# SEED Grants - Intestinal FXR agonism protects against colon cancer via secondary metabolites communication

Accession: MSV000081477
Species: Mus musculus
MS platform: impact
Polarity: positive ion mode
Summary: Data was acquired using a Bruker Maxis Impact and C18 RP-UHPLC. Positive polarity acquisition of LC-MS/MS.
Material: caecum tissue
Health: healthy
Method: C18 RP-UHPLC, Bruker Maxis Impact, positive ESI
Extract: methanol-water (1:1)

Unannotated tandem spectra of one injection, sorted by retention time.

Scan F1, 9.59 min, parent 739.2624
m/z: 739.259 447.296 737.500 525.344 583.398 409.268 554.377 621.419 175.134 389.251 117.091 157.122 612.417 563.376 679.460 496.329 641.938 583.894 699.979 438.292 525.855 641.434
intensity: 100 75 63 59 57 57 55 55 50 50 49 49 46 42 42 41 37 36 35 35 34 34

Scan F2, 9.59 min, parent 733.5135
m/z: 447.291 563.375 679.459 233.175 505.337 175.133 621.421 612.411 389.249 554.371 525.353 467.310 670.455 409.266 117.090 438.291 291.216 157.123 496.831 554.879 313.196 186.125
intensity: 100 98 88 84 83 78 71 69 65 61 59 59 57 52 51 47 39 39 38 34 31 31

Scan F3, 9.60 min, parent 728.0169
m/z: 117.091 233.174 175.132 115.077 563.375 157.122 621.418 447.297 505.337 487.322 679.462 429.283 331.218 108.086 680.467 291.216 583.393 603.408 409.266 101.097 371.239 564.380
intensity: 100 96 80 56 53 51 48 38 38 28 25 22 22 22 20 20 19 18 18 17 15 15

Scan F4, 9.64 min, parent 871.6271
m/z: 621.419 117.092 175.135 505.348 563.382 389.251 679.467 853.583 447.293 738.509 233.175 795.534 564.375 622.424 99.081 157.122 680.467 796.554 554.390 506.336 186.120 487.327
intensity: 100 98 75 60 58 57 55 54 53 49 47 47 41 36 36 34 33 31 31 30 28 28

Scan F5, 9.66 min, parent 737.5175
m/z: 447.293 496.328 233.174 467.309 563.376 554.373 505.336 438.288 175.134 380.246 389.249 621.422 679.461 641.936 583.893 641.433 409.264 583.392 117.092 186.126 612.415 554.876
intensity: 100 82 81 80 74 71 70 68 67 66 62 62 59 58 57 54 53 52 52 52 50 48

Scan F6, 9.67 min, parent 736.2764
m/z: 496.330 447.293 525.347 505.335 621.416 233.175 679.459 467.308 583.389 389.255 554.370 175.132 612.414 117.091 438.284 409.268 380.250 612.917 641.940 583.896 554.872 670.950
intensity: 100 97 91 89 89 86 80 77 76 74 73 67 65 59 58 54 53 52 50 48 45 45

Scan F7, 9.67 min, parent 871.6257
m/z: 505.338 447.289 621.418 175.133 117.093 563.386 233.175 389.249 737.505 795.546 679.464 564.392 331.209 157.124 680.468 834.336 506.339 390.253 371.237 622.424 796.545 118.094
intensity: 100 90 82 82 80 80 68 58 56 54 52 42 35 33 27 26 26 24 24 23 22 22

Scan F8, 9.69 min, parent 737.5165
m/z: 737.507 447.294 496.331 409.264 505.331 554.372 438.289 583.394 641.433 525.349 679.465 467.308 621.421 389.252 563.381 233.176 612.414 117.090 380.247 496.828 670.455 175.135
intensity: 100 98 95 93 89 82 77 74 68 68 66 65 64 61 60 60 59 54 51 51 46 45

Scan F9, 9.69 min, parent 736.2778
m/z: 496.330 554.372 447.296 563.377 505.336 117.092 621.419 679.459 409.264 438.286 467.314 525.354 175.133 612.412 380.245 389.249 554.876 496.829 467.806 670.453 233.176 371.244
intensity: 100 75 74 74 72 65 61 59 58 58 55 53 48 45 44 42 42 40 40 38 38 37

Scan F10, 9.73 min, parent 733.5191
m/z: 447.291 679.459 563.376 505.331 233.176 621.416 117.091 389.250 175.134 438.287 496.331 467.308 554.373 583.393 291.217 409.265 612.413 680.464 525.350 186.124 641.433 583.893
intensity: 100 89 80 79 77 76 72 68 64 61 53 51 49 46 43 36 35 34 32 32 32 31

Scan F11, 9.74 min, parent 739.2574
m/z: 739.255 447.294 737.503 525.350 612.413 496.330 409.265 679.460 438.286 467.305 641.433 554.372 583.392 563.380 505.335 583.892 612.921 641.935 621.417 117.092 525.854 175.133
intensity: 100 63 62 61 59 59 58 58 57 55 54 51 50 48 42 40 40 39 38 38 38 38

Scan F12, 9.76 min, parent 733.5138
m/z: 447.290 505.333 175.133 117.091 679.463 621.420 563.377 233.175 438.287 496.328 612.416 467.308 389.255 525.351 409.264 554.372 506.338 583.390 680.464 467.811 371.238 487.325
intensity: 100 97 90 82 76 76 72 70 52 52 49 47 46 46 45 44 40 40 37 36 32 29

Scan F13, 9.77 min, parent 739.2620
m/z: 739.253 438.289 467.312 737.504 554.369 409.268 525.350 496.330 554.874 679.462 233.175 583.394 447.294 641.433 621.427 670.456 496.835 525.853 175.133 389.252 505.334 409.769
intensity: 100 85 81 74 66 57 57 53 50 49 46 45 44 41 39 38 38 38 37 37 37 35

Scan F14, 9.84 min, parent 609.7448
m/z: 609.745 447.296 505.343 448.296 380.241 389.249 390.258 496.330 145.124 563.378 371.237 554.374 409.266 334.059 179.026 469.307 195.096 280.868 175.181 429.293 140.080 438.289
intensity: 100 38 31 13 12 12 12 11 10 10 9 9 8 8 8 8 8 7 7 7 7 7

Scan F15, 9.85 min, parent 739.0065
m/z: 739.007 583.391 467.307 525.351 737.506 505.337 409.265 496.330 438.288 447.293 612.414 679.461 554.372 621.420 389.251 563.375 467.811 670.459 583.897 641.935 641.435 380.246
intensity: 100 41 38 34 34 32 32 32 32 31 31 27 27 27 25 24 23 23 22 21 20 19

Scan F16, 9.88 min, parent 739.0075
m/z: 739.008 737.504 447.293 525.348 438.288 409.269 467.310 583.392 612.414 496.333 505.336 554.371 679.458 117.091 554.873 641.434 233.175 621.421 670.961 612.915 389.251 525.851
intensity: 100 49 45 41 40 40 39 38 38 37 34 31 30 30 29 29 28 27 26 25 24 24

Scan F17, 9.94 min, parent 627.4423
m/z: 624.034 621.419 447.293 438.286 389.254 233.179 505.338 313.201 554.368 564.395 380.251 506.340 503.327 409.261 623.971 516.346 409.786 342.773 467.817 400.262 496.814 247.831
intensity: 100 92 89 72 52 48 45 37 36 33 32 31 31 27 24 23 23 22 21 20 19 19

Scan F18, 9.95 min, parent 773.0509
m/z: 117.092 175.135 233.177 157.122 679.465 503.333 438.292 554.881 525.347 512.673 496.328 291.223 541.355 313.194 738.503 371.243 467.304 598.897 563.371 627.415 737.495 447.293
intensity: 100 46 42 30 30 29 29 28 27 27 26 26 26 25 24 24 24 23 23 22 22 22

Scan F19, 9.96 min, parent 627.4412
m/z: 389.253 624.036 447.298 505.334 621.428 563.371 117.091 331.207 583.888 525.352 409.275 175.132 313.197 625.042 448.298 554.373 409.780 503.321 351.234 564.372 467.803 467.306
intensity: 100 87 85 67 56 54 48 46 42 41 39 38 38 36 31 30 29 27 26 25 23 22

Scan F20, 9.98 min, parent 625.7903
m/z: 623.032 622.029 624.033 541.010 476.998 540.011 447.295 389.252 479.008 393.978 505.342 558.009 458.996 563.380 380.241 438.290 313.196
intensity: 100 32 24 13 7 6 5 4 4 4 4 3 3 3 3 3 3

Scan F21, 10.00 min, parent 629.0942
m/z: 629.092 117.092 621.434 563.383 380.742 447.287 380.250 505.333 603.418 390.260 467.313 621.407 313.195 133.093 186.134 566.695 503.317 623.423 525.362 268.842 331.205 273.165
intensity: 100 16 14 14 12 11 11 11 10 9 9 9 9 9 8 8 8 7 7 7 7 7

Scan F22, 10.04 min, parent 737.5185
m/z: 496.329 583.393 447.292 467.310 409.266 679.464 563.380 554.373 438.287 525.350 641.432 612.414 117.091 505.335 554.872 621.419 380.247 389.252 175.132 496.830 612.913 233.174
intensity: 100 99 98 95 92 90 86 82 77 71 69 69 68 66 65 64 60 60 60 56 55 54

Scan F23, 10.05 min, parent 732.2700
m/z: 117.091 563.377 679.459 447.294 175.134 621.419 233.174 505.334 389.251 157.122 115.077 496.333 291.217 583.391 438.289 525.350 612.416 525.851 554.370 467.309 680.468 467.815
intensity: 100 69 67 62 60 59 57 57 37 35 35 33 30 29 27 27 26 25 23 22 21 20

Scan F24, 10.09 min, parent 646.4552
m/z: 447.290 621.418 389.247 505.335 563.383 176.068 233.171 371.241 117.093 390.260 175.137 583.377 467.320 380.246 506.326 409.274 622.421 438.281 445.279 313.205 448.289 109.097
intensity: 100 66 63 62 39 32 30 28 24 21 21 19 19 18 18 18 17 17 16 16 16 16

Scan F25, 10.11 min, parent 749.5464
m/z: 447.290 117.091 233.174 496.331 737.501 621.417 505.335 467.307 389.255 641.428 583.391 525.857 175.135 679.459 554.875 186.125 612.408 525.351 612.908 291.218 583.894 728.494
intensity: 100 91 85 84 80 73 72 70 61 61 61 60 56 54 51 49 48 42 40 37 37 34

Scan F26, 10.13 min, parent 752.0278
m/z: 737.508 505.336 621.421 554.369 117.091 679.464 563.381 389.252 447.293 467.302 175.134 583.389 438.285 525.854 380.245 233.174 738.760 496.330 670.452 699.476 506.336 409.265
intensity: 100 94 93 92 87 85 85 82 69 68 68 67 67 67 54 54 53 52 52 51 49 47

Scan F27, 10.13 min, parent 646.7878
m/z: 389.251 447.291 563.377 621.427 409.267 409.766 371.240 175.134 390.256 622.432 467.308 448.297 503.316 505.344 380.244 468.327 525.355 445.277 313.199 506.329 233.174 429.287
intensity: 100 74 62 43 39 38 38 32 30 27 27 27 26 25 25 25 23 23 22 22 20 20

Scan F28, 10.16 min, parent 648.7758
m/z: 648.776 448.295 447.289 505.329 389.256 117.090 621.411 371.238 438.298 410.269 524.346 497.330 506.337 331.219 409.267 563.368 81.072 342.217 467.808 458.304 251.182 564.380
intensity: 100 21 20 19 18 18 15 13 12 12 11 10 10 10 9 9 9 8 8 7 7 7

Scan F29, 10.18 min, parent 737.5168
m/z: 554.372 505.333 525.350 467.308 447.294 496.331 679.462 438.290 389.253 409.268 583.390 621.420 563.377 175.133 612.415 496.827 554.871 583.899 186.124 525.851 233.176 641.436
intensity: 100 95 93 88 86 82 82 81 75 72 68 67 66 65 59 58 54 53 52 51 51 50

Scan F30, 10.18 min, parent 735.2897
m/z: 505.337 175.133 447.293 467.308 679.460 554.374 621.416 409.268 496.331 583.394 563.377 438.289 233.176 117.091 389.250 641.434 525.856 612.415 496.833 525.349 438.788 380.246
intensity: 100 95 91 85 82 79 78 76 76 75 73 72 71 70 67 59 58 57 54 49 48 45

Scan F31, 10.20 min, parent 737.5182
m/z: 496.328 467.309 621.418 554.371 447.294 438.288 117.092 505.334 583.392 389.251 679.461 175.134 525.350 612.413 563.377 409.266 554.874 670.456 233.174 438.790 612.917 496.831
intensity: 100 91 86 79 78 75 69 67 67 64 63 62 62 59 57 57 55 50 48 46 46 44

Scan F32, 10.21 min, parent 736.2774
m/z: 621.421 525.352 438.287 679.460 447.294 554.372 467.308 496.332 563.375 583.393 409.266 175.133 505.336 641.436 233.175 612.413 117.091 612.915 389.252 380.245 525.852 554.874
intensity: 100 100 100 86 82 81 79 75 73 72 69 69 65 63 63 60 60 60 59 58 52 52

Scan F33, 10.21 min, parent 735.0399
m/z: 447.294 175.132 467.307 679.459 505.334 554.372 563.377 496.331 438.290 389.252 621.421 233.174 612.410 525.349 583.393 117.091 409.266 554.872 583.894 670.455 612.915 641.436
intensity: 100 96 90 84 79 74 71 70 66 63 60 59 53 53 51 49 48 46 44 41 40 39

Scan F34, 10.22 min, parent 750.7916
m/z: 175.133 737.508 679.459 583.393 505.333 447.292 563.376 438.290 233.175 525.358 612.914 641.435 496.333 409.266 612.413 117.092 621.419 670.460 699.488 389.251 554.372 467.311
intensity: 100 93 88 86 85 82 81 76 76 72 68 65 65 63 61 59 58 57 53 52 51 50

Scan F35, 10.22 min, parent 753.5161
m/z: 753.516 447.295 737.502 467.310 554.376 496.331 612.918 389.253 738.505 563.379 679.467 505.335 583.388 438.286 525.351 409.268 175.134 670.456 612.414 525.856 380.243 554.869
intensity: 100 36 36 35 31 31 30 29 27 26 26 26 25 25 24 23 23 22 22 22 21 21

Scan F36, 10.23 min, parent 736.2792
m/z: 438.289 554.372 621.420 496.329 525.351 447.293 175.134 563.379 679.462 505.335 583.391 554.873 233.176 641.436 409.266 612.414 467.311 117.091 389.252 525.851 583.893 438.791
intensity: 100 93 93 92 88 86 84 83 82 81 80 73 71 70 69 67 67 66 64 64 60 55

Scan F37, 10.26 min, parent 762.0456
m/z: 175.134 525.857 563.377 737.501 641.435 728.493 447.294 496.325 233.175 525.352 117.091 389.258 699.484 467.312 438.287 583.898 554.365 723.485 612.413 493.325 518.343 621.419
intensity: 100 75 69 66 63 62 54 54 53 50 50 50 49 48 47 47 46 45 41 41 40 40

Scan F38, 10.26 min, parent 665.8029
m/z: 505.329 389.253 622.420 563.382 621.419 438.284 447.293 525.359 136.063 409.268 632.433 313.198 233.175 390.258 331.213 176.137 604.425 496.338 438.792 157.122 554.875 506.337
intensity: 100 67 50 49 42 40 40 31 28 27 25 24 23 21 21 18 17 17 16 16 16 16

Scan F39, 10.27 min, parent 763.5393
m/z: 175.133 447.288 117.093 233.176 737.503 157.123 679.461 554.371 467.312 621.426 583.390 525.356 402.259 115.074 409.267 665.440 496.318 389.247 467.808 496.835 460.299 612.414
intensity: 100 84 77 76 64 63 61 61 56 54 44 42 41 41 40 39 38 38 38 37 35 35

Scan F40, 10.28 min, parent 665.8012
m/z: 438.288 447.288 505.336 563.375 621.410 622.033 117.091 371.239 409.275 175.135 389.253 496.328 136.065 467.314 233.175 284.815 622.417 351.222 438.781 313.197 525.851 497.326
intensity: 100 68 67 60 59 53 50 50 38 38 37 37 34 32 31 30 29 29 28 23 23 23

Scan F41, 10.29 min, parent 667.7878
m/z: 667.785 447.292 621.434 563.378 175.134 505.334 380.249 389.248 622.419 371.244 438.285 467.816 448.292 496.323 255.156 409.258 429.282 467.308 526.351 564.381 487.324 516.339
intensity: 100 28 17 16 12 12 11 11 10 8 7 7 6 6 6 6 6 5 5 5 5 5

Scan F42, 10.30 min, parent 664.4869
m/z: 136.063 505.330 621.418 175.135 389.251 563.373 331.209 117.090 447.304 496.327 506.332 409.262 622.034 380.251 467.312 448.295 662.452 291.217 438.287 564.382 525.351 603.413
intensity: 100 92 79 59 57 54 52 50 48 48 41 39 38 36 36 34 32 31 29 28 24 24

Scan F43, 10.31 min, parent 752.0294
m/z: 496.332 175.133 583.393 505.336 737.505 233.174 670.451 554.370 117.091 447.293 563.376 679.462 467.309 525.348 438.289 621.416 525.850 641.441 612.419 429.283 496.834 389.252
intensity: 100 98 91 83 82 77 77 76 74 74 72 70 66 63 61 59 58 56 53 51 51 50

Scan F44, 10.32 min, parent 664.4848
m/z: 505.335 563.377 621.422 447.294 136.061 175.133 117.094 622.036 525.354 448.297 389.245 438.286 313.193 186.119 554.866 467.303 409.284 429.280 331.207 438.804 661.465 387.240
intensity: 100 91 80 79 53 44 38 35 35 35 32 30 29 27 26 24 22 22 22 22 21 19

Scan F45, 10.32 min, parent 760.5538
m/z: 175.134 233.176 525.354 117.091 554.371 389.250 496.331 447.296 563.378 157.126 505.338 186.123 215.143 549.361 491.320 433.282 291.217 583.389 612.411 641.429 554.873 737.497
intensity: 100 84 56 56 55 49 49 49 48 43 40 39 38 38 37 37 36 36 35 34 32 32

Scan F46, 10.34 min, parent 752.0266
m/z: 505.335 447.293 679.462 737.504 409.268 554.373 612.415 525.354 496.334 175.132 563.374 389.249 467.306 117.091 621.416 438.287 233.176 670.459 583.393 487.321 641.433 380.247
intensity: 100 97 86 86 82 82 81 79 75 73 72 68 66 65 65 62 61 52 49 48 47 46

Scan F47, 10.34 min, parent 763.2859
m/z: 233.174 447.295 525.349 496.327 621.417 175.131 737.494 117.091 554.369 291.216 505.337 438.286 380.246 460.299 665.442 503.318 115.077 583.893 489.328 679.458 641.941 429.284
intensity: 100 93 76 67 66 65 62 60 51 50 48 46 46 46 45 44 43 41 40 39 39 38

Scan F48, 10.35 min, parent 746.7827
m/z: 175.132 233.174 679.459 621.418 447.295 737.504 505.333 117.092 563.373 438.292 389.251 496.332 291.218 506.341 467.307 115.077 670.458 409.265 554.367 380.251 525.350 525.851
intensity: 100 74 62 59 53 48 45 42 39 31 29 27 26 26 25 24 23 23 22 22 21 20

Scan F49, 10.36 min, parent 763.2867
m/z: 115.075 117.090 554.370 438.289 737.502 175.135 496.329 371.239 409.269 447.289 233.174 467.301 665.450 563.378 621.416 505.334 641.428 445.279 583.399 576.887 583.896 612.419
intensity: 100 94 73 72 71 65 60 57 53 50 50 48 47 47 43 42 42 41 35 34 34 34

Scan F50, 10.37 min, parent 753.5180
m/z: 753.518 467.311 737.499 409.268 583.392 525.353 505.337 554.370 612.415 496.331 447.293 563.376 670.455 438.290 117.092 389.253 583.897 467.811 554.873 233.175 621.422 641.441
intensity: 100 47 47 45 45 43 40 38 38 38 38 38 36 35 34 33 32 29 28 28 27 26

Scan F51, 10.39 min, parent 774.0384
m/z: 117.092 175.133 233.175 554.366 505.346 525.347 737.509 496.329 563.380 395.247 186.122 477.305 598.398 467.312 197.118 511.329 545.365 561.369 767.526 621.415 679.460 389.252
intensity: 100 99 74 63 61 60 56 53 49 47 44 43 42 42 41 41 40 39 39 38 38 38

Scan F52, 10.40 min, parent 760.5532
m/z: 175.134 233.173 563.374 505.330 518.343 737.500 467.308 641.434 554.377 117.092 692.464 525.349 447.291 583.392 549.361 496.328 460.298 547.365 641.938 670.955 115.077 371.240
intensity: 100 92 58 57 56 56 54 53 51 49 45 44 42 41 40 39 37 36 35 34 34 33

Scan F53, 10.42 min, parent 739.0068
m/z: 739.007 496.328 737.504 554.370 447.293 505.333 467.307 679.461 612.414 583.393 670.453 389.251 525.353 641.431 563.377 117.091 409.264 621.421 554.874 467.811 380.243 699.475
intensity: 100 40 36 35 34 34 32 32 30 29 28 28 27 25 24 22 22 22 22 21 20 19

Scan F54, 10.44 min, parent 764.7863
m/z: 496.328 233.173 460.297 447.292 525.345 576.883 554.374 563.378 505.338 115.076 503.323 583.393 547.362 605.424 433.278 670.457 438.288 175.135 467.308 679.462 612.415 117.091
intensity: 100 94 80 68 66 66 66 65 61 61 60 59 59 55 55 55 55 54 54 53 53 52

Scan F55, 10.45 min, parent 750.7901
m/z: 505.334 737.502 679.461 467.306 447.296 496.330 438.289 563.377 175.134 525.349 554.369 621.417 583.393 612.413 409.267 117.092 233.175 496.832 186.123 389.250 641.431 554.872
intensity: 100 95 92 92 92 89 88 88 85 82 81 78 77 74 73 72 69 65 63 60 58 53

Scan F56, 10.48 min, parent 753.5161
m/z: 753.515 447.293 409.268 737.502 467.309 554.373 641.435 525.351 505.335 496.330 438.290 679.462 583.392 233.174 117.092 389.251 612.414 380.247 554.872 583.891 612.917 670.450
intensity: 100 39 38 38 37 34 34 33 32 32 31 29 28 28 27 26 26 24 24 24 24 23

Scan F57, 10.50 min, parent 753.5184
m/z: 753.518 525.353 447.293 467.309 438.290 737.503 389.251 505.335 554.374 496.329 583.395 679.460 641.433 621.420 409.267 612.914 563.377 233.175 583.893 496.833 612.413 380.248
intensity: 100 54 48 46 45 42 41 41 38 38 38 35 32 31 30 30 30 29 29 27 26 26

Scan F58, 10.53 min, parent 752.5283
m/z: 438.289 525.352 467.309 554.372 447.292 737.503 679.459 612.414 496.328 505.334 583.393 175.133 409.267 641.434 583.897 563.379 380.246 117.092 496.831 621.419 728.498 525.855
intensity: 100 99 97 93 90 83 81 81 73 72 68 67 67 66 62 60 59 56 55 54 50 48

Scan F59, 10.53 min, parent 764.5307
m/z: 764.522 175.132 233.174 447.294 737.514 438.287 554.370 467.809 389.249 505.336 583.391 431.279 489.322 467.312 496.325 605.407 460.303 186.123 612.417 663.446 554.879 563.380
intensity: 100 46 38 32 31 30 30 29 28 23 23 22 22 21 21 21 20 19 17 17 17 17

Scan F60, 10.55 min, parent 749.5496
m/z: 175.133 447.292 467.310 563.376 737.505 679.460 233.175 505.336 621.418 583.391 554.371 525.351 438.287 496.330 117.091 583.895 612.414 409.267 641.436 389.252 670.457 612.918
intensity: 100 99 98 96 92 90 87 86 84 82 81 81 76 76 75 63 60 60 60 59 54 50
